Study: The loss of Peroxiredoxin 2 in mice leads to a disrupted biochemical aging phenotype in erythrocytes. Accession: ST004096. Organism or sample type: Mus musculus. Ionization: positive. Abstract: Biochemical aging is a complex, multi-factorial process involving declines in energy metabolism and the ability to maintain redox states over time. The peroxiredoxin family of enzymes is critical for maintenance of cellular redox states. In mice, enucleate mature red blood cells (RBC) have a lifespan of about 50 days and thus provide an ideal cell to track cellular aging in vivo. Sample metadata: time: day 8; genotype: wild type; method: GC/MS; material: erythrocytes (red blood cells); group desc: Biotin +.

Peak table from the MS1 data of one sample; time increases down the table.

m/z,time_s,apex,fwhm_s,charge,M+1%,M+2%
209.2,684,7.0e4,5,-,-,-
209.1,689,9.0e4,2,-,-,-
77.2,692,7.6e4,5,-,-,-
191.1,693,1.2e5,3,-,-,-
74.1,693,9.4e4,2,-,-,-
217.4,693,9.2e4,2,-,-,-
72.1,693,6.5e4,2,-,-,-
305.1,693,1.8e5,2,-,-,-
217.1,693,1.7e5,1,1,13,15
318.2,693,8.0e4,1,-,-,-
149.1,693,7.9e4,1,-,-,-
306.3,693,7.7e4,1,-,-,-
148.1,693,7.6e4,4,-,-,-
193.2,693,7.0e4,1,-,-,-
341.1,693,6.8e4,1,-,-,-
93.1,694,6.8e4,2,-,-,-
208.8,694,6.7e4,1,-,-,-
146.7,695,1.2e5,2,-,-,-
281.2,695,9.2e4,5,-,-,-
146.0,696,6.2e4,2,-,-,-
221.2,696,6.1e4,2,-,-,-
70.1,697,1.2e5,1,-,-,-
71.1,697,2.9e5,1,-,-,-
69.1,697,1.5e5,1,-,-,-
119.1,697,1.5e5,1,-,-,-
132.7,697,1.5e5,2,-,-,-
117.2,697,1.4e5,1,-,-,-
96.0,697,6.8e4,2,-,-,-
273.2,697,6.5e4,1,-,-,-
97.0,697,6.3e4,2,-,-,-
149.1,697,6.2e4,1,-,-,-
104.0,698,2.0e5,2,-,-,-
65.1,698,1.7e5,1,-,-,-
134.2,698,1.5e5,2,-,-,-
77.0,698,1.4e5,1,-,-,-
78.1,698,1.4e5,1,-,-,-
56.1,698,1.3e5,1,-,-,-
79.1,698,1.0e5,1,-,-,-
106.2,698,1.0e5,1,-,-,-
148.3,698,8.3e4,2,-,-,-
